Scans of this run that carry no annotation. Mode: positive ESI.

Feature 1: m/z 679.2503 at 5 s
{"msms": [[243.095, 2], [337.103, 56], [338.107, 14], [365.136, 100], [366.140, 21], [367.146, 2]]}

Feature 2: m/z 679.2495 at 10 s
{"msms": [[337.106, 56], [338.108, 9], [365.136, 100], [366.140, 23], [367.145, 4], [622.021, 2]]}

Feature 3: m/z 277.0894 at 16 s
{"msms": [[115.037, 7], [119.018, 4], [133.036, 8], [140.072, 3], [161.031, 7], [173.032, 5], [175.046, 14], [183.015, 5], [187.059, 12], [198.115, 5], [203.041, 3], [216.124, 7], [221.016, 4], [277.090, 100]]}

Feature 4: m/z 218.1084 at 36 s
{"msms": [[95.054, 31], [105.035, 89], [124.074, 38], [131.001, 52], [149.015, 70], [157.087, 30], [179.002, 54], [197.010, 74], [215.021, 100], [218.108, 83]]}

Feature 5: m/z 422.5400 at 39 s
{"msms": [[112.992, 14], [131.002, 100], [149.012, 96], [152.995, 16], [162.979, 14], [167.022, 40], [180.989, 28], [191.059, 13], [233.079, 28], [276.989, 17], [340.419, 15], [393.966, 12], [415.972, 14]]}

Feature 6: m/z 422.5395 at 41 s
{"msms": [[119.001, 20], [131.001, 93], [149.012, 100], [167.024, 82], [197.014, 20], [211.064, 21], [213.108, 22], [233.032, 30], [233.079, 35], [305.126, 21], [393.966, 20]]}

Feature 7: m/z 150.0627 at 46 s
{"msms": [[77.039, 17], [95.050, 36], [105.035, 100], [106.041, 5]]}

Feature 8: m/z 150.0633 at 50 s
{"msms": [[77.041, 20], [95.049, 29], [105.036, 100], [106.038, 8], [139.008, 3], [150.060, 4]]}

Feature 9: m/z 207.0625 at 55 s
{"msms": [[91.056, 7], [93.022, 4], [115.054, 15], [117.058, 12], [118.066, 100], [119.068, 9], [123.022, 6], [130.066, 18], [131.071, 7], [132.080, 36], [133.086, 4], [135.024, 6], [142.066, 16], [143.073, 39], [144.080, 45], [145.083, 6], [146.060, 76], [147.064, 9], [155.061, 5], [159.092, 14], [170.060, 12], [188.071, 12]]}

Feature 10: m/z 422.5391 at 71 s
{"msms": [[112.992, 15], [131.003, 73], [143.106, 16], [149.012, 98], [152.997, 20], [162.981, 19], [167.023, 100], [180.987, 32], [181.083, 30], [233.078, 42], [247.930, 17], [261.112, 19], [265.073, 17], [267.114, 22], [386.025, 15], [393.967, 20]]}

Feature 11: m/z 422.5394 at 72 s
{"msms": [[98.976, 14], [112.992, 16], [131.002, 82], [149.013, 100], [152.994, 18], [167.021, 46], [180.991, 17], [225.110, 12], [233.076, 27], [246.075, 12], [247.051, 16], [261.107, 11], [289.941, 12], [413.978, 11]]}

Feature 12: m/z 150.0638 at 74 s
{"msms": [[77.040, 25], [95.049, 24], [105.036, 100], [106.042, 4]]}

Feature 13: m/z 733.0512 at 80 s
{"msms": [[131.000, 16], [149.012, 34], [167.023, 21], [223.052, 6], [376.460, 5], [376.666, 6], [377.017, 19], [386.023, 6], [602.019, 11], [622.029, 100], [623.035, 15], [644.001, 14]]}

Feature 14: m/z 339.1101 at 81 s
{"msms": [[105.034, 23], [131.000, 12], [149.013, 16], [151.008, 10], [163.075, 12], [167.024, 10], [169.017, 17], [173.014, 3], [181.085, 3], [183.103, 4], [191.023, 11], [215.021, 3], [217.074, 3], [244.989, 3], [247.049, 8], [263.003, 6], [337.105, 100]]}

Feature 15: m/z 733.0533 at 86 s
{"msms": [[131.002, 25], [139.037, 10], [149.013, 38], [167.022, 26], [377.016, 39], [386.021, 9], [602.018, 23], [621.964, 11], [622.031, 100], [623.024, 13], [644.009, 24]]}

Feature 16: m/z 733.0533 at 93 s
{"msms": [[131.001, 29], [149.013, 32], [167.021, 20], [291.087, 34], [377.018, 43], [386.022, 18], [397.030, 9], [602.022, 14], [622.030, 100], [623.027, 17], [644.009, 19]]}

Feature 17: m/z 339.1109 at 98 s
{"msms": [[105.032, 21], [131.002, 6], [149.013, 15], [151.009, 10], [163.075, 16], [164.983, 4], [167.007, 4], [167.023, 7], [169.019, 19], [191.026, 8], [215.020, 5], [247.047, 7], [337.104, 100]]}

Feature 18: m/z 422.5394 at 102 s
{"msms": [[100.992, 3], [119.051, 3], [123.046, 16], [131.002, 18], [139.040, 58], [147.043, 7], [149.013, 18], [149.060, 3], [152.995, 3], [165.056, 8], [167.024, 14], [179.069, 3], [180.990, 7], [181.048, 3], [205.081, 4], [207.065, 12], [223.095, 100], [224.099, 11], [225.107, 11], [291.087, 8], [393.971, 4], [413.974, 3]]}

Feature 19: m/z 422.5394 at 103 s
{"msms": [[100.990, 5], [123.045, 19], [131.001, 37], [139.040, 45], [140.044, 5], [147.046, 8], [149.013, 50], [149.059, 7], [151.037, 5], [165.054, 7], [167.022, 25], [180.992, 12], [223.094, 100], [224.099, 7], [225.109, 11], [291.084, 13], [393.971, 9]]}

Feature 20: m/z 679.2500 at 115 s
{"msms": [[337.104, 50], [338.111, 11], [365.136, 100], [366.140, 21], [367.140, 5], [391.084, 2], [467.186, 8], [513.152, 3]]}

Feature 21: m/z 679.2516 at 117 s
{"msms": [[337.105, 57], [338.105, 13], [365.137, 100], [366.139, 19], [367.140, 3], [467.187, 4], [483.145, 2], [517.151, 2], [622.034, 2]]}

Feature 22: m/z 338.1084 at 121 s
{"msms": [[105.032, 18], [131.002, 62], [149.012, 88], [151.009, 72], [167.023, 75], [169.020, 79], [173.015, 19], [179.000, 19], [217.040, 29], [235.046, 40], [247.055, 18], [263.008, 28], [338.108, 100]]}

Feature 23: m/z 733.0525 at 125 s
{"msms": [[131.002, 24], [149.013, 38], [167.026, 10], [377.021, 39], [386.027, 9], [602.027, 7], [621.961, 15], [622.027, 100], [623.029, 16], [640.991, 8], [644.007, 17], [697.992, 7]]}

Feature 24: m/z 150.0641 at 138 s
{"msms": [[77.039, 14], [95.050, 33], [96.053, 3], [105.036, 100], [106.039, 6], [108.019, 5]]}

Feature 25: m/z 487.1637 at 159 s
{"msms": [[209.079, 38], [210.082, 4], [267.174, 4], [301.075, 100], [302.078, 18], [303.070, 4]]}

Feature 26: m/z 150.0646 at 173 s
{"msms": [[77.040, 31], [95.050, 36], [99.006, 4], [105.003, 4], [105.036, 100], [106.040, 4], [150.066, 5]]}

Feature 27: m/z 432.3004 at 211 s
{"msms": [[121.104, 8], [127.114, 3], [137.096, 3], [146.095, 3], [155.109, 5], [187.008, 4], [189.167, 4], [205.017, 4], [217.162, 4], [225.024, 10], [235.171, 6], [243.034, 17], [244.040, 3], [261.045, 100], [262.049, 15], [263.047, 4], [279.056, 31], [280.056, 5], [412.121, 3], [413.127, 4], [430.238, 4], [432.299, 32]]}

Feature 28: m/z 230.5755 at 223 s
{"msms": [[77.041, 7], [95.051, 12], [105.036, 100], [106.039, 10], [117.003, 2], [119.004, 4], [137.014, 2], [145.020, 2], [149.063, 50], [150.066, 7], [160.994, 10], [163.030, 5], [179.005, 29], [180.008, 2], [181.040, 4], [197.016, 53], [198.019, 4], [215.026, 77], [216.030, 7]]}

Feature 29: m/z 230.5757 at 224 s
{"msms": [[77.041, 6], [95.052, 12], [105.036, 100], [106.039, 12], [117.004, 2], [119.003, 3], [145.021, 2], [149.062, 60], [150.066, 8], [160.994, 11], [163.031, 4], [179.005, 23], [181.042, 3], [197.015, 40], [198.019, 5], [215.026, 69], [216.029, 7]]}

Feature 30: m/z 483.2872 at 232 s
{"msms": [[89.062, 41], [102.071, 10], [121.068, 8], [124.082, 7], [126.024, 11], [133.088, 49], [139.077, 8], [145.104, 10], [147.119, 8], [159.119, 9], [177.116, 24], [185.085, 8], [227.144, 8], [317.234, 9], [335.244, 15], [345.150, 100], [346.154, 17], [370.255, 22], [410.277, 16], [428.283, 8], [462.273, 6], [481.291, 6]]}

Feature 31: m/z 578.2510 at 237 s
{"msms": [[126.024, 79], [147.119, 6], [159.120, 10], [161.137, 7], [199.151, 7], [208.066, 8], [222.059, 5], [317.230, 6], [335.241, 14], [337.254, 11], [353.253, 100], [354.255, 26], [355.262, 6], [365.143, 11], [433.212, 5], [435.225, 6], [451.222, 35], [452.225, 11], [462.271, 7], [478.267, 17], [479.274, 7], [576.238, 5]]}

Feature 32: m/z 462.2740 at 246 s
{"msms": [[107.051, 100], [126.024, 24], [131.051, 29], [133.067, 19], [145.067, 11], [147.083, 23], [159.084, 9], [159.120, 11], [161.134, 12], [173.063, 32], [173.098, 14], [187.114, 15], [189.130, 26], [199.152, 13], [201.166, 12], [208.067, 12], [213.166, 11], [283.174, 26], [307.176, 13], [319.174, 10], [349.185, 10], [462.274, 9]]}

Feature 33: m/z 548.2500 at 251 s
{"msms": [[337.110, 12], [337.258, 2], [338.112, 2], [404.275, 3], [412.289, 2], [450.282, 100], [451.285, 32], [452.287, 4], [468.292, 26], [469.295, 10], [548.252, 35]]}

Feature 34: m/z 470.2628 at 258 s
{"msms": [[121.105, 5], [133.104, 4], [145.104, 6], [147.120, 8], [157.103, 5], [159.119, 14], [171.119, 6], [185.134, 4], [213.167, 5], [253.199, 100], [254.204, 25], [255.213, 4], [265.199, 4], [279.215, 6], [283.208, 5], [311.205, 14], [329.215, 26], [330.219, 5], [451.217, 5], [452.255, 6], [468.247, 13], [470.261, 7]]}

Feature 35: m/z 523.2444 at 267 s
{"msms": [[109.104, 3], [121.102, 3], [147.121, 3], [157.104, 3], [159.119, 4], [165.093, 3], [169.052, 7], [170.059, 4], [173.134, 3], [253.195, 3], [269.194, 3], [327.198, 4], [337.255, 5], [425.274, 100], [426.278, 31], [427.282, 5], [443.231, 3], [443.285, 26], [444.289, 9], [521.284, 3], [521.330, 3], [523.244, 35]]}

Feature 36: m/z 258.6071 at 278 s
{"msms": [[95.052, 5], [105.036, 83], [106.039, 10], [112.994, 2], [117.003, 3], [131.005, 3], [149.014, 3], [160.994, 13], [163.078, 34], [164.081, 4], [173.052, 3], [179.004, 36], [180.006, 3], [191.062, 6], [197.015, 58], [198.017, 4], [207.056, 3], [215.026, 100], [216.029, 8], [219.020, 3], [233.037, 7], [238.043, 2]]}

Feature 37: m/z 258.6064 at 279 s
{"msms": [[77.039, 3], [85.030, 3], [95.050, 4], [105.036, 100], [106.040, 10], [112.992, 3], [131.005, 4], [149.013, 4], [160.995, 7], [163.078, 40], [164.082, 4], [179.004, 23], [180.007, 2], [189.048, 2], [197.014, 36], [198.016, 5], [207.055, 2], [215.025, 56], [216.031, 6], [233.036, 4]]}

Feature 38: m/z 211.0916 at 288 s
{"msms": [[77.039, 4], [95.051, 8], [105.036, 100], [106.039, 5], [115.055, 4], [133.104, 4], [140.051, 4], [149.061, 67], [150.066, 9], [166.067, 3], [167.062, 12], [168.070, 3], [169.078, 72], [170.081, 7], [185.072, 7], [192.070, 5], [193.078, 68], [194.081, 4], [211.088, 68]]}

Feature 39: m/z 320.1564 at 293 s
{"msms": [[107.050, 100], [108.055, 10], [133.066, 8], [144.036, 5], [147.083, 8], [170.069, 60], [179.074, 29], [188.081, 28], [197.086, 7], [207.035, 3], [215.074, 6], [231.074, 10], [233.086, 10], [249.084, 24], [250.086, 4], [251.098, 29], [252.103, 5], [253.075, 7], [267.093, 57], [268.094, 7], [269.107, 11], [285.102, 5]]}

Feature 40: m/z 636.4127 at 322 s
{"msms": [[84.046, 3], [126.056, 57], [127.057, 5], [138.055, 25], [144.066, 7], [145.062, 4], [145.101, 2], [147.117, 3], [159.118, 5], [161.132, 3], [168.066, 15], [169.070, 3], [186.077, 20], [204.087, 100], [205.090, 9], [222.098, 2], [227.127, 3], [397.312, 11], [398.316, 3], [399.323, 3], [613.308, 3], [633.357, 2]]}

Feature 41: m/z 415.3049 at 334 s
{"msms": [[81.072, 4], [107.089, 3], [119.083, 7], [131.085, 4], [133.103, 3], [135.082, 5], [135.114, 4], [145.102, 4], [147.116, 3], [149.059, 3], [149.099, 3], [159.117, 4], [227.129, 4], [413.289, 9], [415.304, 100]]}

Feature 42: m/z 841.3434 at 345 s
{"msms": [[221.132, 1], [279.171, 5], [280.179, 2], [339.194, 6], [340.198, 2], [399.221, 3], [400.224, 1], [401.225, 1], [481.220, 1], [541.239, 2], [601.258, 4], [602.262, 1], [661.288, 6], [662.284, 2], [721.300, 13], [722.312, 4], [723.308, 1], [781.232, 2], [781.323, 29], [782.326, 14], [783.326, 4], [841.344, 100]]}

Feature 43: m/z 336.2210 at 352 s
{"msms": [[105.034, 23], [107.084, 20], [137.058, 19], [149.013, 24], [149.056, 21], [150.063, 40], [151.064, 21], [163.114, 24], [167.021, 20], [215.024, 21], [245.069, 21], [259.171, 41], [294.242, 41], [295.246, 18], [336.220, 100]]}

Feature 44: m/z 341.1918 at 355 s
{"msms": [[84.082, 4], [105.034, 80], [121.100, 5], [149.058, 6], [163.075, 100], [229.059, 5], [245.068, 4], [247.087, 6], [259.165, 7], [285.134, 8], [341.192, 31]]}

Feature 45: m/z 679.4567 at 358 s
{"msms": [[125.094, 1], [133.098, 1], [159.112, 1], [333.199, 2], [335.218, 7], [336.217, 1], [337.103, 17], [337.236, 2], [338.106, 4], [365.134, 36], [365.188, 3], [365.229, 6], [366.136, 7], [367.137, 2], [367.207, 20], [368.212, 3], [369.217, 1], [397.152, 1], [676.427, 2], [677.350, 3], [677.440, 9], [679.457, 100]]}

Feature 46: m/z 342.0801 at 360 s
{"msms": [[77.040, 4], [95.049, 5], [95.085, 3], [105.033, 100], [106.037, 7], [149.059, 68], [150.063, 5], [150.983, 24], [163.074, 8], [168.994, 9], [176.999, 4], [194.972, 4], [195.008, 8], [212.983, 18], [220.989, 4], [230.994, 10], [238.999, 21], [257.008, 4], [265.011, 5], [283.024, 27], [284.028, 3], [285.025, 3]]}

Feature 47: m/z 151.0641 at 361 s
{"msms": [[77.039, 26], [78.043, 3], [95.049, 35], [96.053, 4], [105.035, 100], [106.038, 16], [149.059, 19]]}

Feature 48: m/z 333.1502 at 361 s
{"msms": [[105.033, 30], [106.037, 2], [149.059, 100], [150.063, 11], [197.011, 3], [215.022, 4]]}

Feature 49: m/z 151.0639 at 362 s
{"msms": [[77.039, 27], [78.043, 3], [95.049, 35], [96.053, 4], [105.035, 100], [106.038, 17], [149.059, 16]]}

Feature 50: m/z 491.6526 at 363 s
{"msms": [[105.033, 40], [106.037, 3], [149.059, 64], [150.062, 6], [179.000, 4], [197.011, 7], [215.021, 11], [267.052, 6], [273.076, 3], [285.062, 9], [334.094, 100], [335.097, 13], [336.092, 2], [345.062, 3], [371.078, 12], [372.081, 3], [389.088, 10], [390.092, 2], [475.103, 28], [476.107, 9]]}

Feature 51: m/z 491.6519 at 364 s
{"msms": [[105.033, 42], [106.037, 3], [149.059, 65], [150.062, 7], [179.001, 4], [197.011, 8], [215.021, 13], [267.052, 6], [273.075, 3], [285.063, 9], [334.094, 100], [335.097, 13], [336.092, 3], [345.062, 3], [371.078, 13], [372.081, 3], [389.087, 10], [390.092, 2], [475.102, 28], [476.106, 8]]}

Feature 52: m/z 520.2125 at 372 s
{"msms": [[99.043, 3], [105.033, 9], [149.058, 100], [150.062, 10], [184.073, 4], [193.083, 8], [337.124, 4], [396.159, 3]]}

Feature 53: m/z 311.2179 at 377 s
{"msms": [[79.054, 5], [81.070, 3], [91.054, 3], [93.071, 5], [95.051, 4], [95.085, 5], [105.034, 43], [105.071, 4], [107.085, 3], [109.097, 3], [121.100, 6], [135.114, 3], [139.110, 4], [140.993, 7], [149.058, 100], [165.124, 4], [247.199, 4], [275.194, 3], [277.214, 3], [293.206, 37], [294.211, 9], [295.217, 3]]}

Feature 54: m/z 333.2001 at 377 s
{"msms": [[105.033, 30], [106.038, 3], [149.058, 100], [150.061, 12], [215.020, 3], [233.066, 2], [247.083, 4]]}

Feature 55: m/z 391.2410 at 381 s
{"msms": [[85.028, 5], [107.085, 5], [110.069, 4], [144.100, 4], [145.098, 4], [149.058, 14], [163.073, 13], [389.214, 3], [391.242, 100]]}

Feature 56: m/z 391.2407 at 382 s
{"msms": [[85.029, 5], [105.034, 9], [109.103, 6], [149.057, 17], [163.075, 17], [391.241, 100]]}

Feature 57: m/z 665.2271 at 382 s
{"msms": [[335.214, 3], [337.101, 72], [338.104, 15], [351.116, 100], [352.119, 21], [353.119, 2]]}

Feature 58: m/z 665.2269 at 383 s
{"msms": [[337.100, 77], [338.103, 15], [339.106, 2], [351.116, 100], [352.119, 22], [353.122, 3]]}

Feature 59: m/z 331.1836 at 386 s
{"msms": [[105.033, 32], [106.033, 2], [119.048, 4], [149.058, 100], [150.062, 10], [163.073, 9], [331.185, 4]]}

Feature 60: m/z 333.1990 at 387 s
{"msms": [[105.033, 31], [106.036, 2], [149.058, 100], [150.061, 14], [331.187, 5], [333.197, 7]]}

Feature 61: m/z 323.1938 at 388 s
{"msms": [[109.004, 11], [136.998, 100], [138.001, 3], [155.008, 13], [211.070, 4]]}

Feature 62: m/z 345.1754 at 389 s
{"msms": [[83.086, 4], [105.032, 100], [106.037, 12], [121.100, 5], [135.117, 4], [163.074, 66], [164.076, 4], [215.041, 10], [233.052, 14], [289.113, 53], [307.276, 5], [345.175, 99]]}

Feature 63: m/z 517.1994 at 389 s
{"msms": [[105.033, 11], [113.058, 3], [149.058, 100], [150.061, 11], [193.084, 6]]}

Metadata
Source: Homo sapiens
Instrument: maXis
Preparation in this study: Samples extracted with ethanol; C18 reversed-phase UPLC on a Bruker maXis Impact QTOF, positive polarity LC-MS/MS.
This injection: method: C18 RP-UPLC maXis Impact positive mode; clinical group: healthy late preterm infant; material: feces
